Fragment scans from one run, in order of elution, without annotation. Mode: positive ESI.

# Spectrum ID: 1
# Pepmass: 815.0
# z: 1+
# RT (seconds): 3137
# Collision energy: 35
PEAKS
344.0=18
346.1=13
438.0=74
438.9=11
440.0=100
441.1=12
442.0=20
457.5=11
531.9=12
533.9=15
END

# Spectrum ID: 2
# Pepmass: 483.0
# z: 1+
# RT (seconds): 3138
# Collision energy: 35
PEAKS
440.0=58
441.0=32
442.0=100
443.0=16
457.5=5
459.1=8
459.8=4
END

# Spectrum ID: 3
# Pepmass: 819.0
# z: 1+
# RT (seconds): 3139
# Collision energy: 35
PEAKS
346.1=20
348.0=11
437.9=16
440.0=100
440.9=18
442.0=92
443.0=19
444.0=12
533.9=17
536.0=12
END

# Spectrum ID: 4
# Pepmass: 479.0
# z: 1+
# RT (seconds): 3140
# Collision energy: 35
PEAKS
438.0=100
439.0=15
455.6=9
END

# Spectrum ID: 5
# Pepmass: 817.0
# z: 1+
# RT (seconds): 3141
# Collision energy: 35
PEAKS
344.0=11
346.0=18
348.0=7
438.0=47
439.3=17
440.0=100
441.1=24
442.0=39
532.0=8
534.0=14
END

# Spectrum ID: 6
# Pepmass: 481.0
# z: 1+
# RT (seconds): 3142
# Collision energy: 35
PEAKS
438.0=14
439.0=12
439.9=100
440.9=18
456.8=2
457.6=10
END

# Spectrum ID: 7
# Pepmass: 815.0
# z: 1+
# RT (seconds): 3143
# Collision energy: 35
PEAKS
242.0=10
343.9=15
346.0=12
437.9=83
439.1=19
440.0=100
441.0=9
442.0=25
531.9=12
534.0=12
END

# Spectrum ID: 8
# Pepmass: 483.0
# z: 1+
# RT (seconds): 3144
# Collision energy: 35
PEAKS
440.0=73
441.0=31
441.9=100
443.0=18
457.7=7
458.6=3
459.5=9
460.5=2
END

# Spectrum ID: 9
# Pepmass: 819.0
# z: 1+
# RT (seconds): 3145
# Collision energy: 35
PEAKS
345.8=20
347.9=15
437.9=17
439.1=14
440.0=93
441.1=26
442.0=100
443.0=19
444.0=21
534.0=17
END

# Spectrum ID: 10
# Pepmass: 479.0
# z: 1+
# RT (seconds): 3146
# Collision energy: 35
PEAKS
437.9=100
438.9=15
455.6=9
END

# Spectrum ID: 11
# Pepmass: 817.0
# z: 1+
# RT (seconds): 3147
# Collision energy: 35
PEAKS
242.1=7
344.0=12
346.1=17
438.0=49
439.2=15
440.0=100
441.0=18
442.0=31
532.0=7
533.9=15
END

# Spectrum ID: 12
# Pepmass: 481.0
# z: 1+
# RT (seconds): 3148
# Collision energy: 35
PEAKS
438.0=26
439.0=11
440.0=100
441.0=14
455.6=3
457.5=8
END

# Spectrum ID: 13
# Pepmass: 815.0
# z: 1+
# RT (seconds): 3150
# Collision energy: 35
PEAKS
242.2=7
344.0=16
346.0=9
438.1=100
439.0=14
440.0=66
441.0=10
455.6=6
531.9=13
533.9=9
END

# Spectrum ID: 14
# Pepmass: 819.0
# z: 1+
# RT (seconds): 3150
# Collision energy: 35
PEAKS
346.0=18
348.1=14
438.1=16
440.0=100
441.0=19
441.9=81
442.9=12
443.9=14
534.1=14
535.9=12
END

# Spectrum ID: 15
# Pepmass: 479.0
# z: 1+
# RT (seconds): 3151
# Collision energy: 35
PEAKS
438.0=100
438.9=16
455.6=8
END

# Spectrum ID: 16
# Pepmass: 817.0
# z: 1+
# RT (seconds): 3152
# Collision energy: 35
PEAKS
242.1=10
344.0=9
346.1=14
438.0=44
439.0=10
440.0=100
441.0=18
442.0=44
457.6=8
534.0=13
END

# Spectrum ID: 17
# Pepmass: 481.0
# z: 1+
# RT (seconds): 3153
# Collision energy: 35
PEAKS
438.0=18
439.0=12
439.9=100
440.9=16
456.7=2
457.6=9
END

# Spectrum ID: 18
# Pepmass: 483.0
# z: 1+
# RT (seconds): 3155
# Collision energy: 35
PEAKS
440.0=36
441.1=40
442.0=100
443.0=15
457.5=4
458.6=5
459.5=7
END

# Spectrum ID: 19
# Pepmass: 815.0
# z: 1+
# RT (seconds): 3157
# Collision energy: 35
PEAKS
242.1=8
344.0=19
346.0=17
438.0=100
439.0=18
440.0=97
441.0=11
442.0=15
532.0=13
534.0=17
END

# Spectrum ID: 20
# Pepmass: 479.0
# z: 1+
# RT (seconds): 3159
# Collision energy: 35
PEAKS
437.9=100
439.0=18
455.6=11
END

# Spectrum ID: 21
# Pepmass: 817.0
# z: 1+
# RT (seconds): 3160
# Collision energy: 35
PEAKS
242.0=8
344.0=13
346.0=17
438.0=53
439.2=15
440.0=100
441.0=20
441.9=40
532.0=8
534.1=12
END

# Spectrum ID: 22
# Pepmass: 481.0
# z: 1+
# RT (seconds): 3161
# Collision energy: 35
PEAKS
437.9=6
438.9=12
439.9=100
441.0=16
457.0=5
457.7=7
END

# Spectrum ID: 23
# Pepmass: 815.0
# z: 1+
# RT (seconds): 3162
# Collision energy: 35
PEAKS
343.9=16
346.1=16
437.9=76
439.1=20
440.0=100
442.0=24
455.5=11
457.4=11
532.0=13
533.9=17
END

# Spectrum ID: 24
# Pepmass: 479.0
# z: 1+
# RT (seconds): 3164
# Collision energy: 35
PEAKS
438.0=100
439.0=16
455.6=9
END

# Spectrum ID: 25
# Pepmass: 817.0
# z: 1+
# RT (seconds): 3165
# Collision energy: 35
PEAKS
242.1=7
343.9=9
345.9=17
438.0=52
439.0=8
439.9=100
441.0=20
441.9=40
532.1=9
534.0=16
END

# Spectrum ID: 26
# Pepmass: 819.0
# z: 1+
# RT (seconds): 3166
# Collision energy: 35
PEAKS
346.0=19
348.0=11
438.0=18
440.0=100
441.0=26
441.9=92
442.9=12
444.0=16
534.2=10
536.1=12
END

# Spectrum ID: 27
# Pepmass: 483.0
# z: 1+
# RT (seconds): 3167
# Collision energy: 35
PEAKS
439.9=57
441.0=32
441.9=100
443.0=15
457.1=3
457.8=4
458.8=5
459.6=7
END

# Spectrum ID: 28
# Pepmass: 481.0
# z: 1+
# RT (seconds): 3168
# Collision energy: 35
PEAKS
438.0=5
439.2=20
440.0=100
441.0=18
456.8=2
457.5=8
END

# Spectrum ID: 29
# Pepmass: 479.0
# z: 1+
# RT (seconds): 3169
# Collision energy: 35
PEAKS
438.0=100
439.0=15
455.6=6
END

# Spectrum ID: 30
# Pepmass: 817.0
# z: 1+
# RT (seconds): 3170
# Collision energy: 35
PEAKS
344.1=6
345.9=14
347.0=6
348.0=6
438.0=29
440.0=100
441.0=15
441.9=53
534.0=16
619.2=7
END

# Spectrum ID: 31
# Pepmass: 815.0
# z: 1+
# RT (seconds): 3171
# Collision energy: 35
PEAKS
242.0=13
344.0=15
346.1=9
438.0=88
439.0=16
440.0=100
441.0=15
442.0=22
532.0=9
534.0=15
END

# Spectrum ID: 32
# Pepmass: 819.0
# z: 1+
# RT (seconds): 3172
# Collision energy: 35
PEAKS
346.0=17
348.0=12
437.9=22
439.9=100
440.9=19
442.0=83
443.0=15
444.1=14
533.9=16
536.0=11
END

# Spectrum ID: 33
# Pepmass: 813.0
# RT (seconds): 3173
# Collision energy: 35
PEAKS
438.0=30
680.3=31
680.9=8
737.0=100
738.0=8
788.4=9
789.0=11
793.9=7
802.3=31
803.0=8
END

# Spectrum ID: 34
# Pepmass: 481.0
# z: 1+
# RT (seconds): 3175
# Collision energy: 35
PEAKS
437.9=8
439.0=15
439.9=100
440.9=19
456.7=2
457.5=9
END

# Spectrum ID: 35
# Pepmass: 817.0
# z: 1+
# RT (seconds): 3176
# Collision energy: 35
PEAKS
344.0=7
346.0=14
347.9=8
438.1=29
439.9=100
441.0=15
442.0=37
531.9=7
533.9=12
535.9=7
END

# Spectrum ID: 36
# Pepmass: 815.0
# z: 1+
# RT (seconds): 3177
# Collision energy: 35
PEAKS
343.9=19
346.1=16
438.0=99
439.3=22
440.0=100
441.0=13
441.9=21
455.5=10
531.9=16
534.0=13
END

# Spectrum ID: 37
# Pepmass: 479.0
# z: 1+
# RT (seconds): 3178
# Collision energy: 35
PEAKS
438.0=100
439.0=15
455.5=11
END

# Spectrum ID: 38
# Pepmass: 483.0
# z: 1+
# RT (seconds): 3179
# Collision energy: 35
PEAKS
439.9=80
441.1=50
442.0=100
443.0=20
457.6=7
458.7=6
459.6=9
END

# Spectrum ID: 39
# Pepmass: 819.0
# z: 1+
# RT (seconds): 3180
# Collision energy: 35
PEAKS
346.0=19
348.0=13
437.9=22
440.0=100
441.1=27
442.0=89
443.0=14
444.0=12
533.9=16
536.0=13
END

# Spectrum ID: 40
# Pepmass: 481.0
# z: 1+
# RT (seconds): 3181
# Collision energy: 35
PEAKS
438.0=5
439.0=14
439.9=100
440.9=16
456.6=2
457.6=10
END

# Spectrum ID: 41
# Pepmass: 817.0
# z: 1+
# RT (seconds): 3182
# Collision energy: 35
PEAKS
344.0=10
346.0=19
438.0=47
439.3=15
440.0=100
441.0=18
442.0=36
457.5=8
531.9=8
533.9=17
END

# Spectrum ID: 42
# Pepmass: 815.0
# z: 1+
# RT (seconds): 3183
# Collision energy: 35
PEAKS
242.1=11
344.0=14
345.9=15
438.0=84
439.1=15
440.0=100
441.0=10
442.0=21
532.0=11
534.0=14
END

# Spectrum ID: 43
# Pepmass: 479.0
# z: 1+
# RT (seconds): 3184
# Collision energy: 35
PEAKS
438.0=100
438.9=17
455.6=9
END

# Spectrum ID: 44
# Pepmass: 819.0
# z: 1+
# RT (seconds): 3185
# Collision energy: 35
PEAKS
345.9=14
348.1=10
438.0=19
439.9=100
441.1=22
441.9=74
443.0=14
444.0=14
534.0=12
536.0=11
END

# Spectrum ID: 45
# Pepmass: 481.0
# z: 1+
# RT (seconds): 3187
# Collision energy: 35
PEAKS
438.0=8
439.0=12
440.0=100
441.0=14
456.6=2
457.5=10
END

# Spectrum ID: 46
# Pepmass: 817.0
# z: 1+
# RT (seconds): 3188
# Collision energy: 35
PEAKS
242.2=8
344.1=9
346.0=16
438.0=37
439.2=17
440.0=100
441.1=19
442.0=53
532.0=8
534.0=11
END

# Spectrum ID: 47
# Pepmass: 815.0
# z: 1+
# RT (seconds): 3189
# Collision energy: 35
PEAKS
242.1=9
343.9=15
346.0=16
437.9=78
438.9=20
439.9=100
441.0=11
442.0=16
532.0=13
533.9=15
END

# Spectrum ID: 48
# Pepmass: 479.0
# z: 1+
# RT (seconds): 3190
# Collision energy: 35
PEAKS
438.0=100
439.1=18
455.0=3
455.7=7
END

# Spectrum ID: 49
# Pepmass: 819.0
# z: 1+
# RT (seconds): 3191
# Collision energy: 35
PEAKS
346.0=15
348.0=9
438.0=12
440.0=100
440.9=20
441.9=71
443.0=9
443.9=11
534.1=12
536.1=15
END

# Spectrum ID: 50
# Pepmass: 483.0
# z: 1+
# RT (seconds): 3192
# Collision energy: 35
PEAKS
440.1=100
441.0=13
441.9=46
442.9=4
457.6=7
459.5=5
END

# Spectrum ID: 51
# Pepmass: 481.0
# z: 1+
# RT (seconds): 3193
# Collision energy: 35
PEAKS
438.0=9
439.2=19
440.0=100
441.0=19
456.7=3
457.6=8
END

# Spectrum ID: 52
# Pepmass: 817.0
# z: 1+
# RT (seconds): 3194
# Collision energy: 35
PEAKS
242.1=7
344.0=10
346.0=18
438.0=51
439.3=15
440.0=100
441.0=16
441.9=28
531.9=7
534.0=15
END

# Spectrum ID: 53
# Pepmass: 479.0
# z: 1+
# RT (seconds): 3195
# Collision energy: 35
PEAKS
437.9=100
438.9=18
454.9=2
455.6=9
END

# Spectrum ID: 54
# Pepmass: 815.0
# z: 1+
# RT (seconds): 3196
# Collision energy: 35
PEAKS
242.2=9
344.0=11
346.0=21
438.0=89
439.2=16
440.1=100
441.2=12
442.1=19
531.9=17
534.0=13
END

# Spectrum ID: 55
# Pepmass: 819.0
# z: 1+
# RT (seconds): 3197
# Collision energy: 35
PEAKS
346.0=18
348.1=13
438.0=24
440.0=100
441.1=26
442.0=86
442.9=18
443.9=14
534.0=14
536.0=9
END

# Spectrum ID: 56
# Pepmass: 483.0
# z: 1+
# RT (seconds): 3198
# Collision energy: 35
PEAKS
440.1=100
441.0=25
442.0=81
443.0=12
457.5=8
459.3=10
END

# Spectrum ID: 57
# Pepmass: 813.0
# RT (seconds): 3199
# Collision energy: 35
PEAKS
438.0=100
440.0=35
532.0=16
680.2=38
680.9=18
736.8=75
737.5=73
789.0=15
802.2=36
803.0=26
END

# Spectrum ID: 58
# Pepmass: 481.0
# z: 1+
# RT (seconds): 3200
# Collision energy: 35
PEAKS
438.0=11
439.2=16
440.0=100
441.1=17
456.7=3
457.6=9
END

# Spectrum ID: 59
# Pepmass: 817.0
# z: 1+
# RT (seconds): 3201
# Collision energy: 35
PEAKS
344.1=10
346.1=14
348.0=8
438.0=34
439.0=6
440.0=100
441.0=18
442.1=46
534.0=15
619.1=7
END

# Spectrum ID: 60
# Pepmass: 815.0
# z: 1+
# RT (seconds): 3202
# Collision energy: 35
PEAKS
242.1=8
344.0=16
346.0=15
438.0=100
439.0=15
440.0=93
441.0=10
442.0=16
532.0=14
534.0=13
END

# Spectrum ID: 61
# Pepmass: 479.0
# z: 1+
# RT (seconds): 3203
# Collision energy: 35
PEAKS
438.0=100
439.0=15
455.6=9
END

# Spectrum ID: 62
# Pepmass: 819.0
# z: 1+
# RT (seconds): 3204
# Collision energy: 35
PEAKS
346.1=16
348.0=13
438.1=20
440.0=100
441.1=26
442.0=81
443.0=11
444.0=10
533.9=16
535.9=11
END

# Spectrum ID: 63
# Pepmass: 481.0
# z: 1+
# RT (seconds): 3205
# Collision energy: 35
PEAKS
438.0=65
439.2=18
440.0=100
441.0=13
455.7=5
456.8=3
457.6=8
END

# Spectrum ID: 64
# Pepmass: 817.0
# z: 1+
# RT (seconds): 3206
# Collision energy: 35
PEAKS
242.2=8
343.9=9
346.0=12
437.9=54
438.9=11
440.0=100
440.9=18
441.9=46
534.0=15
536.0=8
END

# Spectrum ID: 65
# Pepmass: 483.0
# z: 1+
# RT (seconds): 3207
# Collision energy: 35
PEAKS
439.9=20
441.0=33
441.9=100
442.9=15
457.5=3
458.5=3
459.5=7
END

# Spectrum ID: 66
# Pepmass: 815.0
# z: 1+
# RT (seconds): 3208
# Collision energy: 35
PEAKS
242.1=8
344.1=17
346.1=10
438.0=100
439.0=16
440.0=76
441.0=10
455.6=6
531.9=13
533.9=10
END

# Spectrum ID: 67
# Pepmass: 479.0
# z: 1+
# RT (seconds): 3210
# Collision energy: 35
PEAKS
437.9=100
439.0=19
455.5=10
END

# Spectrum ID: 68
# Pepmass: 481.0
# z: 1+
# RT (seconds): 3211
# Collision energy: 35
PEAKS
438.0=11
438.9=13
439.9=100
441.0=17
456.7=2
457.6=9
END

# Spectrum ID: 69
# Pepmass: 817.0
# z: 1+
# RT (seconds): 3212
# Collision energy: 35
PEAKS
242.1=6
344.0=10
346.1=15
438.0=46
439.0=8
440.0=100
441.0=16
442.0=27
457.6=6
534.0=13
END

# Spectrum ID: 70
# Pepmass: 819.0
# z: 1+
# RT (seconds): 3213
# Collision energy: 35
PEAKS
346.0=21
348.0=12
437.9=24
439.9=100
441.0=18
441.9=90
443.0=10
444.0=15
534.0=14
536.0=18
END

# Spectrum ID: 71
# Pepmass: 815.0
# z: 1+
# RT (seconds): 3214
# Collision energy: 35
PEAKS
242.2=12
344.1=17
346.1=14
438.0=96
439.0=17
440.0=100
441.0=11
442.0=17
531.9=12
534.0=17
END

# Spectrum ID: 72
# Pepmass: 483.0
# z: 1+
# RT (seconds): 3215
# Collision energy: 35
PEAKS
440.1=100
441.1=13
442.0=46
443.0=6
457.5=7
459.5=4
END

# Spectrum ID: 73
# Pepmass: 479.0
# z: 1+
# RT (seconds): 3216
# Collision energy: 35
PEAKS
437.9=100
439.0=16
454.9=2
455.6=8
END

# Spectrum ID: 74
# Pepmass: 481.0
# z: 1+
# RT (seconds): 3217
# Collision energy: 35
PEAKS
438.0=16
439.2=22
440.0=100
441.0=20
456.5=3
457.5=11
END

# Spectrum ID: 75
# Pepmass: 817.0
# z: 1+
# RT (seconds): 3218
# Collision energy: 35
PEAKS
242.1=9
344.0=11
346.1=24
347.9=9
438.0=65
440.0=100
440.9=16
441.9=45
532.0=9
533.9=13
END

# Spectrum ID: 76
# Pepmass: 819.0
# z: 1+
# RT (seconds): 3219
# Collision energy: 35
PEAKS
346.0=18
347.9=14
438.0=18
440.0=100
441.0=20
442.0=94
443.0=11
444.0=16
533.9=17
535.9=13
END

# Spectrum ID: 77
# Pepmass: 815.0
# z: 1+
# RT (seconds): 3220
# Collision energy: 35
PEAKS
242.1=11
343.9=19
346.1=18
437.9=100
439.1=22
440.0=96
441.1=13
442.1=19
532.1=13
534.0=20
END

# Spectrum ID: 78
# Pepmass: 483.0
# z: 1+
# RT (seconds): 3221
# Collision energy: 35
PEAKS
440.0=60
441.1=40
442.0=100
443.1=17
457.6=6
458.5=3
459.4=10
END

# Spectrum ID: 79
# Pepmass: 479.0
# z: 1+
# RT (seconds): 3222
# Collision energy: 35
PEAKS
437.9=100
439.0=17
455.5=11
END

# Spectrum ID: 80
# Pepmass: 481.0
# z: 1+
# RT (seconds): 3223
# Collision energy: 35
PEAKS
438.0=12
439.1=17
440.0=100
440.9=19
456.3=2
457.5=10
END

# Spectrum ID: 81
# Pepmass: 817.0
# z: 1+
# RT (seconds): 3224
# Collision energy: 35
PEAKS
242.1=6
344.0=9
346.1=16
438.0=45
439.2=13
440.0=100
441.0=15
442.0=26
532.0=6
534.0=13
END

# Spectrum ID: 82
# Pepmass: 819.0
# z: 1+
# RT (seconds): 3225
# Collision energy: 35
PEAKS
346.0=16
348.0=12
437.9=20
440.0=100
441.0=20
442.0=80
443.0=12
444.0=14
533.9=14
535.9=12
END

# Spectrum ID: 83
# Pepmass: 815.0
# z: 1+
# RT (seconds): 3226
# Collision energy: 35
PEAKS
242.2=9
344.0=10
345.9=13
438.1=65
439.0=15
440.1=100
441.0=10
442.0=12
531.9=11
533.8=10
END

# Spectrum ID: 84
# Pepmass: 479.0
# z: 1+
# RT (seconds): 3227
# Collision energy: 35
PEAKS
437.9=100
439.0=16
455.5=9
END

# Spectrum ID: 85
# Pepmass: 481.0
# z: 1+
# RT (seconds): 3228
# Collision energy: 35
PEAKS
438.0=6
439.0=12
440.0=100
441.1=18
456.4=3
457.5=12
END

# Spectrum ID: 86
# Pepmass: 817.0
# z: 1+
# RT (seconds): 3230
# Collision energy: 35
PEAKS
242.1=8
344.0=10
346.0=16
348.1=8
438.0=43
439.1=12
440.0=100
441.0=21
441.9=49
533.9=16
END

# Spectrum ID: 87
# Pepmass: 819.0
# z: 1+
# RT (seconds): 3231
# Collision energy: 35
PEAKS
346.1=19
348.1=14
438.0=18
440.0=100
441.0=18
442.0=84
443.0=13
444.0=14
533.9=16
535.9=13
END

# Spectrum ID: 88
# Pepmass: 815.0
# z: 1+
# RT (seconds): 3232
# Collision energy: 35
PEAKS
242.1=10
344.0=18
346.0=11
438.0=100
439.0=16
440.0=74
440.9=12
531.9=11
534.0=10
617.0=5
END

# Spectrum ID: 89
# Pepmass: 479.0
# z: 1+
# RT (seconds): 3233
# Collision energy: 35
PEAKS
437.9=100
439.0=16
455.5=9
END

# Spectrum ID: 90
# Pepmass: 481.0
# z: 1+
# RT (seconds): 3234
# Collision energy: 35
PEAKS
438.0=13
438.9=12
440.0=100
441.0=14
456.7=2
457.6=9
END

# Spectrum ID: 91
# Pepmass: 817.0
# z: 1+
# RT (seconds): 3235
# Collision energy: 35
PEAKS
242.1=7
344.0=10
346.1=14
438.0=45
439.1=12
440.1=100
441.0=13
442.0=28
534.0=14
619.1=6
END

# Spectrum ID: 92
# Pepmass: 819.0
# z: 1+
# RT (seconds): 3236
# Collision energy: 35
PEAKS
346.1=13
348.0=16
438.0=17
440.0=100
441.2=33
442.0=81
443.0=17
444.0=13
457.5=10
533.9=14
END

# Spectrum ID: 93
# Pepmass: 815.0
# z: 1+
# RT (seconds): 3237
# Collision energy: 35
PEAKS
344.1=21
346.0=19
438.0=94
439.0=17
440.0=100
441.1=12
442.1=25
457.5=10
532.0=15
534.1=10
END

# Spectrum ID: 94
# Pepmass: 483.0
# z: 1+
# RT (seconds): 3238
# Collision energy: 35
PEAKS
440.0=100
441.0=21
441.9=60
443.0=10
457.6=9
459.5=6
END

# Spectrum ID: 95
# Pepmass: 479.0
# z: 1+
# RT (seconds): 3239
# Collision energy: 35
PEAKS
438.0=100
439.0=14
454.9=2
455.5=9
END

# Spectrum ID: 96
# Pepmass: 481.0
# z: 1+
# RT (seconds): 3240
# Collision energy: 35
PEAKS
438.0=19
439.2=18
440.0=100
441.0=16
456.8=3
457.6=8
END

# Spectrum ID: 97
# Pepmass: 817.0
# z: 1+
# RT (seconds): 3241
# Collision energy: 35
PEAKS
242.0=9
343.9=12
346.0=14
438.0=52
439.2=22
440.0=100
441.0=16
442.0=44
533.9=14
619.1=7
END

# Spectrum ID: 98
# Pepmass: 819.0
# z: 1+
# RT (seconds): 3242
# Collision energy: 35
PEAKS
345.9=15
348.0=11
438.0=19
439.9=100
440.9=21
441.9=82
442.9=13
443.9=10
534.0=13
535.9=10
END

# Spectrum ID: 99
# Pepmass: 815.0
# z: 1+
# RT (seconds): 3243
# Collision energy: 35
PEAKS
344.0=22
346.0=15
438.0=61
439.0=12
439.9=100
441.3=10
442.0=11
532.0=10
534.1=10
617.3=11
END

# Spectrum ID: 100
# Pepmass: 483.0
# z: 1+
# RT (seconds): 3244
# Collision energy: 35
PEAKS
440.0=44
441.1=31
442.0=100
443.1=17
457.5=5
458.7=6
459.6=10
END

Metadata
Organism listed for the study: Lotus japonicus
MS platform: LTQ-FT (Thermo Fisher Scientific)
This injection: organism: Lotus japonicus; ecotype: B-129; tissue: leaf
Dataset: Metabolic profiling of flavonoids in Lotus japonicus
